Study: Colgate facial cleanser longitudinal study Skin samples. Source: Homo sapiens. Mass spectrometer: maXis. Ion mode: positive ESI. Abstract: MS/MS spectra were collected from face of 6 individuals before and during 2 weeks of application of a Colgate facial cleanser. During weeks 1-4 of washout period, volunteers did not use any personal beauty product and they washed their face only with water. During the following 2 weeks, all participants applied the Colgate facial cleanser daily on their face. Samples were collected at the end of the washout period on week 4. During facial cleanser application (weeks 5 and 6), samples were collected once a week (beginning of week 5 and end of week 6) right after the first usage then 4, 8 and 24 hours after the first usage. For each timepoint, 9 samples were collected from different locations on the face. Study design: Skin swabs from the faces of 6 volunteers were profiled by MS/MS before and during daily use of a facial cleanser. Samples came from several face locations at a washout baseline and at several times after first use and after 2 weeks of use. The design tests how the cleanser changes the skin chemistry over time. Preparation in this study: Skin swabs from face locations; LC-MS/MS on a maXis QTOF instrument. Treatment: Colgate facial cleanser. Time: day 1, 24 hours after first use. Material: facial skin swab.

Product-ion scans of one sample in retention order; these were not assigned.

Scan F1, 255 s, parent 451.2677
strong (>30%): 245.136 415.235 449.250 451.267
medium (5-30%): 189.110 227.132 309.181 391.218 397.230 433.257

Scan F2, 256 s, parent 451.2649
strong (>30%): 227.126 245.140 415.233 449.246 451.270
medium (5-30%): 199.092 228.133 233.082 246.146 397.222

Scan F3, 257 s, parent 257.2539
strong (>30%): 212.200 257.257
medium (5-30%): 91.055 125.099 153.020 165.021 183.101 197.112 238.223 239.230

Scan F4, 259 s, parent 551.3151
strong (>30%): 278.188 549.301 549.383 551.316
medium (5-30%): 95.082 197.122 335.184 350.239 399.236 513.297

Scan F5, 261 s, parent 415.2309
strong (>30%): 107.085 133.099 163.085 181.126 191.075 227.129 275.124 359.217 413.245 413.334

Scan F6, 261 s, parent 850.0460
strong (>30%): 808.002 850.055
medium (5-30%): 227.928 297.930 311.088 543.967 676.000 676.973 809.021 809.996

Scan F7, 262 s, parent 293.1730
strong (>30%): 293.169
medium (5-30%): 93.067 109.098 151.108 192.144 235.133 237.127 258.188 275.195 277.215

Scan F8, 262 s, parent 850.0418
strong (>30%): 807.996
medium (5-30%): 167.066 207.061 245.937 278.193 299.167 309.112 675.961 808.995 850.047

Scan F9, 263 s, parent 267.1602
strong (>30%): 109.062 137.132 157.118 178.122 181.122 185.118 217.085 246.146 249.153 251.153

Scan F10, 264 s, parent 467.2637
strong (>30%): 99.044 107.082 180.065 183.100 221.115 433.300 449.259 457.260 465.245 465.287

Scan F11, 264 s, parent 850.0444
strong (>30%): 807.999 850.043
medium (5-30%): 341.152 543.946 563.955 675.977 807.903 808.148 808.976 809.013

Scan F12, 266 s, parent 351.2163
strong (>30%): 349.193 351.214
medium (5-30%): 115.074 128.067 147.116 184.069 193.129 297.191 308.222 349.018

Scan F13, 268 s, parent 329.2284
strong (>30%): 157.121 158.125 173.114 211.135 291.185 293.217 294.214 295.221 311.221 312.219

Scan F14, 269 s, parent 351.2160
strong (>30%): 167.141 179.108 184.067 189.103 196.140 219.097 314.171 335.186 349.192 349.239

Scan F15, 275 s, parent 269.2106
strong (>30%): 251.202 269.214
medium (5-30%): 111.077 137.128 171.137 175.145 180.146 189.092 219.218 233.229

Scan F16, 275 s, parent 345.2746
strong (>30%): 226.215 227.218
medium (5-30%): 139.114 157.126 163.080 297.237 307.232 326.206 341.129 343.170

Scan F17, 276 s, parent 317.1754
strong (>30%): 299.166 317.180
medium (5-30%): 139.146 149.063 176.090 179.078 193.093 221.115 227.153 300.165

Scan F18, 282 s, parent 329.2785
strong (>30%): 240.236 329.276
medium (5-30%): 125.091 240.424

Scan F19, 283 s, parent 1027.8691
strong (>30%): 240.230 343.296 685.571
medium (5-30%): 241.235 344.299 686.587
weak (<5%): 242.239 687.568 1027.864

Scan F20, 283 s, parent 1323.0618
strong (>30%): 240.230 343.292 685.579 686.582
medium (5-30%): 240.282 241.235 344.296 687.584 1027.858 1028.880

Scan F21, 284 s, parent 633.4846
strong (>30%): 240.231 343.294
medium (5-30%): 241.233 344.298
weak (<5%): 345.302

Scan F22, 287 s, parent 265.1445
strong (>30%): 95.089 139.045 159.111 163.147 167.101 175.147 183.103 247.169 247.192 263.154

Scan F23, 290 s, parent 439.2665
strong (>30%): 439.267
medium (5-30%): 98.109 99.043 107.081 147.121 189.108 201.132 351.146 373.221 423.313

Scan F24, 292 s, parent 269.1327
strong (>30%): 269.134
medium (5-30%): 85.063 106.070 124.120 129.070 171.142 229.228 233.189 234.220 235.240

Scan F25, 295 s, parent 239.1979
strong (>30%): 163.075 239.197
medium (5-30%): 105.033 110.096 125.123 135.075 165.129 195.139 212.206 221.157

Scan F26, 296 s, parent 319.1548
strong (>30%): 239.197
medium (5-30%): 174.124 179.074 193.085 217.155 221.121 240.193 241.205 277.178 279.196

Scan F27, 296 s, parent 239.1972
strong (>30%): 163.074 239.198
medium (5-30%): 101.058 117.093 130.162 134.100 142.095 147.117 181.127 207.083

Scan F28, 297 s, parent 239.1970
strong (>30%): 105.035 163.078 239.198
medium (5-30%): 95.047 99.078 115.088 155.071 181.117 207.083 223.120

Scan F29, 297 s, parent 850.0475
strong (>30%): 807.999 850.051
medium (5-30%): 245.935 299.162 300.171 320.924 451.958 543.963 675.984 809.000

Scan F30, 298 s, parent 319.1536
strong (>30%): 97.103 165.058 221.123 239.197
medium (5-30%): 95.084 109.103 151.040 207.101 240.199 243.173

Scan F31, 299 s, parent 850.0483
strong (>30%): 299.165 808.000 850.045
medium (5-30%): 245.933 300.165 563.965 675.980 809.007
weak (<5%): 431.951 676.976

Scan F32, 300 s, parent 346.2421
strong (>30%): 97.097 111.115 165.055 193.090 240.231 241.227 327.195
medium (5-30%): 85.100 242.245 328.207

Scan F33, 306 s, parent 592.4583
strong (>30%): 280.262 316.284
medium (5-30%): 250.252 298.272 317.289 351.152
weak (<5%): 251.253 262.249 282.269 317.209

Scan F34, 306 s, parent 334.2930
strong (>30%): 334.290
medium (5-30%): 91.037 95.089 111.115 135.113 147.114 177.093 183.148 193.162 316.282

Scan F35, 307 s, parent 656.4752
strong (>30%): 316.286
medium (5-30%): 250.252 280.264 283.228 298.275 299.272 317.289 363.187 575.353
weak (<5%): 107.073

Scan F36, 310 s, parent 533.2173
strong (>30%): 125.096 185.112 227.132 233.201 259.163 275.113 317.173 341.197 393.317 533.211

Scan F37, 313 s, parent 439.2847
strong (>30%): 135.080 437.190
medium (5-30%): 108.094 165.158 227.123 237.175 295.234 343.223 351.151 369.156

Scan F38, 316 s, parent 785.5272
strong (>30%): 268.262 269.269 371.325
medium (5-30%): 372.327
weak (<5%): 116.843 137.064 277.174 287.197 422.286

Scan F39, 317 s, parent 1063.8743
strong (>30%): 268.262 371.325 741.642
medium (5-30%): 269.264 372.327 742.642
weak (<5%): 270.272 373.333 743.640

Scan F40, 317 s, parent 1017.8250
strong (>30%): 268.261 371.323
medium (5-30%): 269.265 372.328 741.641 742.648
weak (<5%): 394.303 743.643

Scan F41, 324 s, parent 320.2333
strong (>30%): 301.219
medium (5-30%): 91.057 97.066 135.113 151.065 273.224 277.185 295.199 302.225 303.223

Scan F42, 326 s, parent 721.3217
strong (>30%): 327.250 407.207
medium (5-30%): 328.254 337.108 408.208
weak (<5%): 338.113 409.213

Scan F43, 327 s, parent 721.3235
strong (>30%): 327.250 407.206
medium (5-30%): 328.254 337.103 408.210 409.206
weak (<5%): 329.254

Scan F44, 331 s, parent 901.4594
strong (>30%): 371.276
medium (5-30%): 372.277 473.216 821.506 822.512
weak (<5%): 373.281 451.231 453.232 474.220 475.218

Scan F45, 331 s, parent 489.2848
strong (>30%): 349.297 393.321 410.349
medium (5-30%): 133.084 177.110 239.147 350.300 394.322 407.347 411.357

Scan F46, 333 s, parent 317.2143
strong (>30%): 149.062 271.174 281.244 317.216
medium (5-30%): 91.057 189.168 217.162 254.161 272.174 301.296

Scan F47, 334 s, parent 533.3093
strong (>30%): 393.322 437.347 454.373
medium (5-30%): 89.058 133.086 177.110 283.176 394.323 438.349 455.377

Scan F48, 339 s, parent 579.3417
strong (>30%): 481.379 498.389 503.357
medium (5-30%): 109.066 133.083 151.116 173.123 190.112 482.373 499.406

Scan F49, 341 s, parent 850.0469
strong (>30%): 767.514 768.518 808.004 850.048
medium (5-30%): 451.954 543.959 675.982 769.531 809.005
weak (<5%): 810.007

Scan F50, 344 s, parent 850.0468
strong (>30%): 808.000
medium (5-30%): 543.959 675.980 767.504 809.010 850.044
weak (<5%): 319.929 429.944 563.963 768.517

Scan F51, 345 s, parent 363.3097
strong (>30%): 195.125 363.314
medium (5-30%): 85.104 135.113 161.130 177.110 281.227 304.206 327.272 345.248

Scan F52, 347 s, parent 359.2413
strong (>30%): 171.135 189.109 217.147 359.238
medium (5-30%): 107.070 173.109 218.156 257.134 281.216 297.206

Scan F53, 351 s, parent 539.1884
strong (>30%): 539.189
medium (5-30%): 135.123 139.078 153.092 165.090 167.151 253.102 265.140 269.208 537.328

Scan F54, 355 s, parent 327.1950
strong (>30%): 117.054
medium (5-30%): 95.085 104.958 123.113 156.105 245.231 266.255 296.226 308.256 327.200

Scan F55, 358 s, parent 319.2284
strong (>30%): 273.190 319.229
medium (5-30%): 95.045 111.118 155.108 166.128 274.187 277.185 300.314 302.219

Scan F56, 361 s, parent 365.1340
strong (>30%): 365.131
medium (5-30%): 95.086 195.135 203.132 205.111 281.252 283.250 308.117 348.222 349.306

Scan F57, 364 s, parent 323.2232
strong (>30%): 122.062 143.078 169.084 199.149 208.056 210.055 227.162 247.931 289.213 307.257

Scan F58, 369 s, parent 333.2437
strong (>30%): 287.204 333.245
medium (5-30%): 259.204 288.206 289.197
weak (<5%): 97.101 110.105 139.112 163.151 223.213

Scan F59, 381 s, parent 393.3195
strong (>30%): 133.088 177.116 227.198 239.144 243.227 393.316
medium (5-30%): 89.062 133.106 173.128 376.228

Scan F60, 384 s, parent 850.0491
strong (>30%): 808.003 850.046
medium (5-30%): 319.929 431.954 543.972 676.004 676.972 695.993 808.996
weak (<5%): 583.952
